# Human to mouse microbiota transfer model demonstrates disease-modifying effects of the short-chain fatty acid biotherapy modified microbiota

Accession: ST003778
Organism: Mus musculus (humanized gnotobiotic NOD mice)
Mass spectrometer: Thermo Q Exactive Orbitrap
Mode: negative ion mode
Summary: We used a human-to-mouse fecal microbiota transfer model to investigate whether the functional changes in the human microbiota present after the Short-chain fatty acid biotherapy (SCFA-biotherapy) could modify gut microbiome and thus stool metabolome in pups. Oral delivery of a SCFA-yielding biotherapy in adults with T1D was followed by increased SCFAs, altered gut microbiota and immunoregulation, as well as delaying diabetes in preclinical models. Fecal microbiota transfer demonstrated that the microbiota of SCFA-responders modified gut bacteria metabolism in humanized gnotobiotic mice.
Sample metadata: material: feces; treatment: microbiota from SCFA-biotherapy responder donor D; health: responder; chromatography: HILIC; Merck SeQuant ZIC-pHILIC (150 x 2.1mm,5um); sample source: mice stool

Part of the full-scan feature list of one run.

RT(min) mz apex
15.37 137.054 6.8e5
15.37 281.033 3.6e5
15.37 323.028 3.4e5
15.37 408.095 3.3e5
15.37 401.119 3.1e5
15.37 327.118 2.6e5
15.39 230.030 1.6e6
15.39 336.093 1.2e6
15.39 123.991 3.7e5
15.39 187.025 3.3e5
15.40 289.093 2.6e5
15.42 202.035 7.3e5
15.42 125.006 3.8e5
15.42 124.021 3.1e5
15.43 246.044 2.4e6
15.43 203.067 1.9e6
15.43 224.023 1.7e6
15.43 244.046 1.6e6
15.43 146.082 7.2e5
15.43 293.099 5.2e5
15.43 405.071 2.6e5
15.45 243.051 1.7e6
15.45 285.120 6.5e5
15.45 259.046 5.9e5
15.45 319.097 3.3e5
15.45 413.131 2.7e5
15.46 166.014 9.0e5
15.46 122.025 3.9e5
15.48 182.046 1.3e6
15.48 274.104 1.2e6
15.48 304.070 1.1e6
15.48 258.038 9.7e5
15.48 206.997 6.0e5
15.48 249.022 5.5e5
15.48 347.003 3.7e5
15.48 207.990 3.2e5
15.48 434.214 2.9e5
15.50 300.084 2.4e6
15.50 204.051 1.1e6
15.50 337.094 4.5e5
15.50 286.067 3.2e5
15.50 197.975 2.8e5
15.51 164.000 7.7e5
15.51 356.099 5.6e5
15.51 576.343 5.2e5
15.51 159.054 3.5e5
15.51 402.103 3.4e5
15.51 123.998 3.1e5
15.51 335.104 2.8e5
15.53 343.994 8.7e5
15.53 272.077 6.6e5
15.53 203.104 6.3e5
15.53 275.124 3.4e5
15.53 208.028 3.1e5
15.53 236.031 3.1e5
15.53 293.045 2.8e5
15.54 252.054 7.6e5
15.54 223.963 2.9e5
15.56 419.130 2.3e6
15.56 278.088 2.9e5
15.57 366.050 2.8e5
15.59 264.051 4.1e5
15.60 270.121 7.5e5
15.60 281.125 7.2e5
15.60 449.119 2.6e5
15.62 557.188 9.0e5
15.62 178.072 2.9e5
15.63 182.013 2.4e6
15.63 117.028 3.3e5
15.65 273.145 1.0e6
15.65 257.125 1.0e6
15.65 212.028 6.3e5
15.65 338.088 3.8e5
15.65 99.009 3.7e5
15.65 171.041 3.6e5
15.65 117.034 3.1e5
15.65 210.008 2.5e5
15.66 450.199 3.1e5
15.68 148.061 1.0e6
15.68 129.019 9.9e5
15.68 303.120 2.7e5
15.69 301.152 1.4e6
15.69 167.035 9.7e5
15.69 317.147 8.7e5
15.69 207.016 6.8e5
15.69 295.067 3.4e5
15.71 260.125 1.3e6
15.71 294.083 1.2e6
15.71 329.147 5.0e5
15.71 204.981 4.9e5
15.71 117.007 3.6e5
15.72 443.178 1.1e6
15.72 346.056 7.4e5
15.74 132.066 1.8e6
15.74 119.023 4.0e5
15.74 343.089 3.4e5
15.74 473.150 2.5e5
15.76 432.174 1.4e6
15.76 358.162 1.1e6
15.76 495.169 7.4e5
15.76 251.056 6.5e5
15.77 162.077 2.3e6
15.77 322.114 8.1e5
15.77 330.095 6.7e5
15.77 233.078 6.0e5
15.77 210.052 3.7e5
15.79 468.150 1.7e6
15.79 405.115 1.4e6
15.80 154.051 6.8e5
15.80 96.970 6.2e5
15.80 301.103 4.6e5
15.80 266.088 2.7e5
15.82 210.992 7.4e5
15.82 335.146 4.5e5
15.82 369.166 4.3e5
15.82 260.089 3.7e5
15.82 275.067 3.6e5
15.82 460.204 2.7e5
15.83 305.088 1.2e6
15.83 315.131 5.0e5
15.83 134.047 4.9e5
15.85 232.046 4.0e5
15.85 365.099 3.6e5
15.86 286.067 1.0e6
15.86 639.108 7.3e5
15.86 321.131 5.8e5
15.86 573.161 3.8e5
15.88 131.082 2.6e6
15.88 296.089 1.2e6
15.88 212.044 3.7e5
15.88 337.077 3.6e5
15.88 196.070 3.4e5
15.88 367.087 3.0e5
15.88 334.126 2.8e5
15.89 230.067 4.3e5
15.92 357.105 8.7e5
15.94 104.035 2.8e6
15.97 218.013 9.2e5
15.97 313.140 8.5e5
15.97 108.042 2.9e5
15.99 259.141 3.6e5
16.00 427.231 2.6e5
16.03 282.065 7.0e5
16.03 181.014 5.3e5
16.03 349.161 4.9e5
16.05 160.025 3.0e5
16.05 423.198 2.8e5
16.08 216.135 4.8e5
16.08 265.056 4.6e5
16.08 231.135 3.6e5
16.09 305.081 8.0e5
16.09 258.061 4.8e5
16.11 232.028 1.6e6
16.11 271.104 6.4e5
16.11 317.147 4.5e5
16.11 116.017 3.7e5
16.11 128.017 3.4e5
16.11 259.023 2.9e5
16.13 281.125 4.1e5
16.13 226.047 3.5e5
16.13 239.034 3.2e5
16.14 255.051 3.8e5
16.14 291.072 3.0e5
16.16 289.140 5.7e5
16.16 293.045 4.4e5
16.16 321.087 4.4e5
16.17 240.051 1.1e6
16.17 240.018 7.7e5
16.17 221.012 3.5e5
16.17 301.056 2.9e5
16.19 286.061 3.3e5
16.19 316.079 2.8e5
16.19 327.158 2.6e5
16.22 284.023 3.7e5
16.23 333.059 5.8e5
16.25 218.067 5.3e5
16.25 379.064 4.4e5
16.27 132.067 5.1e5
16.28 167.997 1.0e6
16.28 421.139 4.9e5
16.28 359.062 3.5e5
16.28 327.141 3.1e5
16.28 286.003 2.6e5
16.30 173.009 3.9e5
16.31 332.146 1.0e6
16.31 343.089 3.0e5
16.31 333.082 2.8e5
16.34 247.031 3.5e5
16.34 130.525 3.1e5
16.36 323.146 1.4e6
16.37 433.180 4.1e5
16.37 352.088 3.1e5
16.39 230.030 1.8e6
16.39 291.120 3.6e5
16.39 287.136 3.2e5
16.39 300.013 3.0e5
16.40 382.217 2.6e5
16.42 168.030 6.3e5
16.45 381.214 1.1e6
16.47 178.072 1.4e6
16.47 260.125 9.5e5
16.48 635.203 3.4e5
16.48 122.025 2.5e5
16.50 276.072 1.6e6
16.50 260.034 8.9e5
16.51 238.887 2.9e5
16.53 327.083 1.5e6
16.53 261.145 9.4e5
16.54 203.067 2.7e5
16.56 295.130 5.8e5
16.56 270.073 5.6e5
16.56 222.885 2.6e5
16.56 251.140 2.5e5
16.57 274.105 5.7e5
16.57 131.035 5.5e5
16.57 161.009 3.7e5
16.59 274.140 4.8e5
16.59 187.025 4.6e5
16.59 504.165 3.0e5
16.60 303.131 2.6e5
16.62 172.917 1.7e6
16.62 290.088 1.1e6
16.62 367.198 1.0e6
16.64 220.887 1.6e6
16.65 503.161 1.5e6
16.65 353.072 1.1e6
16.65 141.974 3.6e5
16.65 176.986 2.8e5
16.67 298.862 3.9e5
16.67 170.970 2.8e5
16.68 316.079 3.5e5
16.68 163.025 2.6e5
16.70 139.503 4.9e5
16.70 133.025 4.3e5
16.71 95.986 2.8e6
16.71 280.013 1.2e6
16.71 182.931 1.1e6
16.71 154.915 1.1e6
16.71 254.862 4.6e5
16.71 133.006 3.7e5
16.71 217.005 2.6e5
16.74 247.130 2.2e6
16.74 138.941 1.0e6
16.74 260.041 5.1e5
16.76 193.035 2.3e6
16.76 236.861 2.0e6
16.76 216.916 7.1e5
16.76 200.942 7.0e5
16.76 513.329 5.5e5
16.76 677.496 3.8e5
16.76 336.818 3.1e5
16.76 156.952 2.6e5
16.77 162.947 9.7e5
16.77 204.913 4.0e5
16.77 285.086 3.6e5
16.77 452.332 3.2e5
16.77 541.116 3.0e5
16.79 260.905 8.4e5
16.79 229.046 3.9e5
16.80 255.075 1.0e6
16.80 238.859 4.5e5
16.80 161.952 3.3e5
16.80 357.153 2.6e5
16.82 198.905 2.3e6
16.82 713.473 6.6e5
16.82 200.903 3.2e5
16.82 239.101 2.5e5
16.83 203.104 3.0e5
16.85 451.328 1.1e6
16.85 345.214 4.6e5
16.85 276.853 3.3e5
16.86 487.305 1.7e6
16.86 156.939 7.0e5
16.86 145.014 4.9e5
16.88 194.997 3.9e5
16.89 283.081 6.6e5
16.89 279.017 5.3e5
16.89 351.039 3.5e5
16.89 739.497 2.9e5
16.89 715.472 2.8e5
16.91 394.184 4.3e5
16.99 275.088 4.6e5
17.00 289.152 2.3e6
17.00 217.035 4.2e5
17.00 241.002 3.3e5
17.00 327.108 3.1e5
17.00 345.028 3.0e5
17.02 307.072 2.0e6
17.02 287.052 6.4e5
17.02 489.303 6.2e5
17.02 277.140 5.1e5
17.02 301.056 3.9e5
17.03 263.115 6.5e5
17.03 544.188 3.9e5
17.03 233.114 3.9e5
17.06 397.209 5.3e5
17.06 343.089 2.6e5
17.08 455.189 2.9e5
17.11 797.256 3.1e5
17.12 355.104 7.0e5
17.12 347.121 3.6e5
17.12 515.125 3.3e5
17.14 390.145 3.2e5
17.16 450.209 8.1e5
17.16 299.136 5.2e5
17.16 280.049 2.6e5
17.17 665.214 1.5e6
17.17 400.147 8.2e5
17.17 291.156 5.4e5
17.17 261.073 2.8e5
17.22 333.141 4.1e5
17.22 191.020 3.2e5
17.22 438.126 3.0e5
17.23 372.105 7.0e5
17.23 389.167 6.9e5
17.28 325.107 5.6e5
17.28 380.077 3.7e5
17.29 451.191 4.7e5
17.36 276.072 3.5e5
17.36 828.270 2.7e5
17.37 345.108 3.4e5
17.37 959.309 2.8e5
17.39 226.036 5.6e5
17.42 275.136 1.1e6
17.42 351.098 9.1e5
17.42 827.267 7.3e5
17.42 461.188 4.4e5
17.45 179.056 6.7e5
17.46 398.192 4.4e5
17.46 251.140 3.0e5
17.46 411.108 2.7e5
17.48 381.108 2.2e6
17.53 278.045 4.3e5
17.53 190.051 3.8e5
17.54 198.041 2.8e5
17.56 989.320 5.2e5
17.57 424.195 3.0e5
17.59 740.494 4.4e5
17.60 275.089 5.0e5
17.63 456.136 4.3e5
17.63 96.960 3.0e5
17.63 188.020 2.8e5
17.67 241.059 3.3e5
17.68 1151.372 2.6e5
17.70 319.162 1.7e6
17.70 225.086 5.8e5
17.71 251.023 6.0e5
17.71 213.007 5.4e5
17.71 233.114 4.9e5
17.71 333.141 3.2e5
17.71 306.037 2.6e5
17.76 305.034 2.0e6
17.81 205.035 2.9e5
17.82 389.167 4.0e5
17.82 262.994 3.7e5
17.87 454.205 2.4e6
17.88 305.147 4.7e5
17.90 246.062 5.7e5
17.90 387.060 3.1e5
17.91 379.093 5.8e5
17.98 263.041 3.2e5
17.99 96.970 6.5e5
18.01 152.986 9.6e5
18.01 262.057 7.5e5
18.01 225.040 5.7e5
18.02 178.965 3.7e5
18.02 249.004 2.6e5
18.06 380.076 5.7e5
18.12 189.088 4.3e5
18.13 479.199 8.5e5
18.17 199.969 5.0e5
18.18 225.007 1.5e6
18.20 243.018 9.3e5
18.21 96.960 1.0e6
18.21 359.124 3.1e5
18.26 381.108 9.4e5
18.26 244.167 7.5e5
18.38 168.981 9.5e5
18.40 357.140 5.3e5
18.42 241.002 4.0e5
18.45 172.958 2.9e5
18.46 244.046 4.9e5
18.49 297.065 3.5e5
18.53 205.035 3.5e5
18.53 281.033 3.1e5
18.62 358.089 3.7e5
18.64 286.024 3.8e5
18.65 173.009 4.5e5
18.67 268.046 3.3e5
18.70 279.018 8.4e5
18.70 182.997 4.0e5
18.76 220.976 7.1e5
18.76 157.014 5.3e5
18.76 260.041 3.5e5
18.76 285.028 3.5e5
18.76 208.976 2.6e5
18.78 118.942 1.8e6
18.78 88.988 3.3e5
18.79 194.927 7.2e5
18.79 98.956 5.4e5
